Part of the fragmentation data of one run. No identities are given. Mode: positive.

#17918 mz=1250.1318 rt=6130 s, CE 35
743.539[67] 937.839[999] 938.992[77] 981.715[79] 995.689[133] 1233.889[278]

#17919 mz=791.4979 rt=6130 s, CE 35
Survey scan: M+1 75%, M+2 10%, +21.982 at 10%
442.247[242] 539.434[416] 587.751[235] 650.518[203] 689.295[229] 690.342[189] 711.988[210] 715.902[279] 772.506[244] 773.534[999]

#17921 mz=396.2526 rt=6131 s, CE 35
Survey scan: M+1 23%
134.987[260] 161.103[80] 172.941[60] 187.054[295] 201.113[63] 217.150[65] 283.171[999] 293.318[58] 311.230[226] 313.357[241]

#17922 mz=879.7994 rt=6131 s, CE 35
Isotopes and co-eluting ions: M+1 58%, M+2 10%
861.854[999]

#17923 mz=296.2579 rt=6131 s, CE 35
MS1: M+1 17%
96.945[64] 115.108[49] 212.209[48] 246.233[241] 260.043[48] 263.317[112] 264.216[999] 268.312[41] 278.249[99]

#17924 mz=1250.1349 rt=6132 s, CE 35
769.230[41] 801.360[50] 937.784[999] 993.910[54] 1233.872[190]

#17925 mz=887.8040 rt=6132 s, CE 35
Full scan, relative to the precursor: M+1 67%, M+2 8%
373.212[999] 374.248[184] 391.403[193] 504.432[172] 575.459[326] 625.391[505] 693.502[266] 736.529[245] 800.407[248] 869.631[166]

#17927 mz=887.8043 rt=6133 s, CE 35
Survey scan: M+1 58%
371.431[171] 373.348[999] 374.398[117] 625.562[225] 626.487[306] 635.660[141] 642.864[158] 761.936[106] 777.111[114] 869.861[102]

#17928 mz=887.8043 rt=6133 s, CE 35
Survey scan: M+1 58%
373.248[999] 374.374[190] 390.857[216] 625.498[415] 626.282[281] 626.975[95] 635.826[121] 642.185[161] 666.367[176] 694.600[88]

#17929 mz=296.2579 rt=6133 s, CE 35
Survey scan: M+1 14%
190.123[59] 212.120[60] 218.101[83] 222.260[127] 246.244[329] 253.155[67] 264.216[999] 268.960[88] 278.227[417] 280.125[99]

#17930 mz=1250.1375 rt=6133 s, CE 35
937.898[999] 995.881[67] 998.810[40] 1234.073[120]

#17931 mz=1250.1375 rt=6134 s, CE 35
743.522[90] 937.800[999] 981.814[155] 995.147[47] 995.770[302] 1233.923[538]

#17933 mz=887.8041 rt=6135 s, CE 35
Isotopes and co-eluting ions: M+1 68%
253.278[70] 373.327[999] 374.172[135] 389.016[69] 414.035[106] 625.499[240] 626.543[81] 635.742[214] 643.496[86] 804.801[108]

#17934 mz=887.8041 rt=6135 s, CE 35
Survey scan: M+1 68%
371.158[210] 373.277[999] 374.329[271] 388.935[128] 391.249[561] 625.441[668] 626.573[381] 635.589[146] 636.668[114] 643.083[143]

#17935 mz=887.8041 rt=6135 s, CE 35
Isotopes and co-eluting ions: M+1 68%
372.427[150] 373.342[593] 374.318[999] 375.215[487] 401.318[144] 568.561[137] 625.604[458] 626.403[349] 627.724[197] 636.747[408]

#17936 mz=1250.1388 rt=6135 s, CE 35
743.505[130] 937.808[999] 938.890[63] 981.596[189] 995.690[431] 1233.907[746]

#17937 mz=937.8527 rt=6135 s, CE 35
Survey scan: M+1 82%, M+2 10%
417.313[92] 418.340[135] 432.189[85] 625.508[366] 626.507[999] 627.633[794] 643.976[196] 644.854[152] 686.844[92] 866.090[102]

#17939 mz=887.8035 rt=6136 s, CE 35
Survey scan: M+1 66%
371.274[383] 373.250[999] 374.146[620] 375.251[112] 390.886[264] 551.628[140] 575.892[112] 625.579[885] 626.484[320] 627.785[113]

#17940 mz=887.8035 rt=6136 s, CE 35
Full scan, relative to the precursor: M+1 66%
372.401[504] 373.174[703] 374.428[787] 375.227[157] 625.684[177] 626.612[999] 627.770[352] 636.186[232] 643.838[170] 736.782[168]

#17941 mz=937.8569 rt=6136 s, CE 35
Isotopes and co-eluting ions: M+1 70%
373.272[62] 417.203[197] 431.074[114] 625.591[999] 642.864[196] 685.555[98] 863.946[130]

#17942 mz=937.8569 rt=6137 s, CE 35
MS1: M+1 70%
417.109[546] 418.205[155] 431.191[192] 435.227[105] 625.464[999] 626.566[931] 642.747[212] 643.490[184] 686.586[103] 864.991[189]

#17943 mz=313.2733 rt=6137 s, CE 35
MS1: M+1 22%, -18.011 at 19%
245.290[189] 263.251[999] 281.193[201] 295.242[974]

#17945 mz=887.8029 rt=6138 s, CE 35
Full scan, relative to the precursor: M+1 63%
355.203[208] 372.725[455] 375.201[237] 391.086[459] 625.445[270] 626.538[999] 627.640[217] 636.638[245] 666.235[171] 871.708[179]

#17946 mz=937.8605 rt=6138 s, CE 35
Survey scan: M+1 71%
373.341[55] 417.214[458] 431.095[217] 625.518[999] 642.770[155] 643.593[72] 666.239[42] 684.933[40] 863.776[94]

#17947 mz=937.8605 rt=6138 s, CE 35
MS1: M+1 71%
417.329[465] 431.083[299] 625.537[999] 626.552[570] 643.128[260] 643.908[76] 685.406[140] 686.498[131] 864.030[92] 865.022[93]

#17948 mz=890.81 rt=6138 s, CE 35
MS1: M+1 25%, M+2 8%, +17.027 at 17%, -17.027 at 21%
373.356[905] 374.402[680] 375.262[838] 376.284[690] 392.050[346] 625.666[424] 626.441[453] 627.546[999] 628.639[419] 638.545[275]

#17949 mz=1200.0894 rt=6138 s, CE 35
937.832[999] 938.913[137]

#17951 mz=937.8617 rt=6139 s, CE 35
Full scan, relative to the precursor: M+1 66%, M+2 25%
417.186[976] 418.224[201] 431.046[393] 432.155[143] 435.120[133] 625.491[999] 626.531[425] 643.056[237] 685.648[254] 863.780[147]

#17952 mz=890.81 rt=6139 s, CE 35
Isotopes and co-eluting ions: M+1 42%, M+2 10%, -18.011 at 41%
373.285[488] 374.317[828] 375.248[754] 390.693[174] 415.488[91] 625.747[297] 626.618[381] 627.557[999] 628.366[122] 637.673[214]

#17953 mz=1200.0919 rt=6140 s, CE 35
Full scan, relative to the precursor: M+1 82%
937.791[999]

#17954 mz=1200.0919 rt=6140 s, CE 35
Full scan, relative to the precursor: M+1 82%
937.810[999] 938.911[84]

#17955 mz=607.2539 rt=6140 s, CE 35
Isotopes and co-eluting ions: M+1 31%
519.367[166] 529.332[40] 547.341[957] 548.347[196] 561.420[41] 575.462[51] 579.363[999] 580.407[221] 589.328[111]

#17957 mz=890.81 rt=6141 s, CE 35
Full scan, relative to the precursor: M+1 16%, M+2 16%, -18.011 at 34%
373.424[999] 374.290[979] 375.249[955] 376.169[445] 392.277[222] 626.422[501] 627.457[765] 628.865[342] 667.157[360] 872.512[192]

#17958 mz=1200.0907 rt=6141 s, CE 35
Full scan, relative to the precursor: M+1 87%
937.771[999]

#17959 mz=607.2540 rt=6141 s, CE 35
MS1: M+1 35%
487.325[40] 519.381[164] 529.368[42] 547.365[923] 548.412[232] 579.377[999] 580.369[221] 589.437[43]

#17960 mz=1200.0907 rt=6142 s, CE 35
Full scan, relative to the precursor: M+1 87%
937.822[999] 938.934[290]

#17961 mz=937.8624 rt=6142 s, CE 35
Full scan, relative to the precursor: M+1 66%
417.411[891] 418.245[803] 419.308[753] 431.082[440] 432.183[999] 433.164[298] 626.594[408] 627.481[261] 686.644[407] 921.712[255]

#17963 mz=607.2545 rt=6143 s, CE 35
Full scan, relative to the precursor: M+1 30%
519.379[173] 520.375[42] 547.364[999] 548.428[217] 575.438[47] 579.368[924] 580.456[222] 589.262[63]

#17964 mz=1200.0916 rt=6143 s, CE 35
937.909[999]

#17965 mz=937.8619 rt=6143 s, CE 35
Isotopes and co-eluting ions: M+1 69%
417.170[999] 418.194[607] 419.263[415] 431.231[511] 432.057[475] 436.200[366] 627.576[281] 686.243[586] 687.438[258] 921.398[223]

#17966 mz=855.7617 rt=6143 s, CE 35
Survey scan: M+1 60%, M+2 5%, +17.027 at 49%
445.859[64] 459.258[79] 525.589[274] 566.317[63] 576.521[102] 654.795[83] 729.509[76] 743.649[68] 819.884[91] 837.878[999]

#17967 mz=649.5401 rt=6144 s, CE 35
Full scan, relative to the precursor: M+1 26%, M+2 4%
369.176[189] 387.283[999] 388.294[231] 404.964[488] 441.414[569] 497.107[245] 549.526[196] 565.468[248] 589.506[200] 631.352[373]

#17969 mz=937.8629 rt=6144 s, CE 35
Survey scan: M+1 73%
417.037[999] 418.199[824] 419.207[326] 431.005[228] 432.119[729] 433.185[265] 627.501[168] 628.399[203] 686.473[222] 687.571[300]

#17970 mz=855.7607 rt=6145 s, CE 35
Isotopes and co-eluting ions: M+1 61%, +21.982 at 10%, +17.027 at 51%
365.817[65] 437.442[75] 525.539[324] 589.052[180] 715.740[63] 723.461[72] 729.362[135] 743.628[144] 837.821[999] 838.886[82]

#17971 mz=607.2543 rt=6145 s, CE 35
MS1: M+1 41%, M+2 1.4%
487.366[42] 519.339[136] 520.431[67] 547.351[944] 548.359[340] 549.417[52] 579.390[999] 580.401[370] 581.483[51] 589.370[67]

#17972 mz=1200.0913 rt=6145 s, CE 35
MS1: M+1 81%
938.001[289] 938.844[999] 939.862[94]

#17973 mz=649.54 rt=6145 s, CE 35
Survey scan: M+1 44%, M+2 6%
387.379[998] 388.439[386] 429.708[366] 483.518[407] 538.353[790] 557.329[435] 605.514[301] 613.567[608] 621.303[401] 631.523[999]

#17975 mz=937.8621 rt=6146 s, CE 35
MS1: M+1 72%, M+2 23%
417.128[999] 418.202[646] 432.228[967] 433.276[454] 626.586[585] 627.608[505] 644.797[361] 670.289[440] 686.573[928] 688.135[410]

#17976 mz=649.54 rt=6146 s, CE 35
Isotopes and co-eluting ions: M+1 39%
321.089[134] 387.351[999] 405.077[153] 405.914[100] 451.316[118] 585.100[98] 591.375[135] 597.493[187] 600.496[107] 631.259[210]

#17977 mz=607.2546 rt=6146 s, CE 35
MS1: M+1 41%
487.404[45] 519.348[178] 520.473[51] 547.366[999] 548.354[361] 549.494[47] 575.309[46] 579.371[932] 580.385[382] 589.297[56]

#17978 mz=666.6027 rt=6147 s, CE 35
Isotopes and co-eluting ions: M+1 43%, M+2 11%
241.089[211] 386.464[341] 411.123[198] 413.396[263] 415.278[200] 553.307[204] 594.303[283] 596.089[244] 648.588[999] 649.344[200]

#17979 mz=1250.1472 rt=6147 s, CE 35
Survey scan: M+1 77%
477.510[499] 589.150[407] 619.044[305] 704.562[374] 811.824[335] 964.770[572] 981.682[999] 995.718[819] 1181.063[325] 1234.221[925]

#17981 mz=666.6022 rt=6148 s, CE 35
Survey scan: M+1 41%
286.263[319] 354.832[135] 464.382[169] 498.458[245] 581.659[147] 606.324[204] 621.521[192] 630.606[201] 634.620[125] 648.524[999]

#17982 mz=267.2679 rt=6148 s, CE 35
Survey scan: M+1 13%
82.925[75] 95.098[155] 96.871[142] 108.976[170] 110.898[116] 136.886[87] 151.079[91] 152.841[79] 193.065[87] 249.186[999]

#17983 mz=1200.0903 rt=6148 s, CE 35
910.225[41] 937.812[149] 938.859[999] 939.938[406]

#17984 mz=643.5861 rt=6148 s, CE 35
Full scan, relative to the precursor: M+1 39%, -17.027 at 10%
283.330[108] 323.400[99] 378.945[89] 459.254[130] 529.400[162] 530.423[190] 558.395[286] 608.123[276] 625.261[999] 626.228[107]

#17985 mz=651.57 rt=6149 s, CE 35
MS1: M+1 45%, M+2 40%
265.258[53] 311.376[86] 351.388[89] 369.274[371] 389.317[79] 577.593[999] 595.165[259] 595.823[47] 633.098[83] 633.707[100]

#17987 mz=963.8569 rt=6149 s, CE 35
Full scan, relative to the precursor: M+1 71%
373.249[70] 625.494[999] 642.318[52] 643.083[202] 889.868[75]

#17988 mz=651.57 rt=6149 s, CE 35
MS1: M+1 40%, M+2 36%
311.326[66] 351.283[165] 369.388[257] 388.406[84] 389.374[67] 577.555[999] 595.468[331] 616.129[41] 633.503[209]

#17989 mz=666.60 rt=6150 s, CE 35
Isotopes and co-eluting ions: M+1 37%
323.335[183] 328.261[520] 355.441[234] 498.278[164] 596.278[369] 621.542[220] 630.836[638] 639.723[285] 648.648[999] 649.748[198]

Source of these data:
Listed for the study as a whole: food metagenome, blank sample
Acquired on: LTQ-FT (Thermo Fisher Scientific)
Run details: food: Pork sausage Vienna; organism: food metagenome
Title: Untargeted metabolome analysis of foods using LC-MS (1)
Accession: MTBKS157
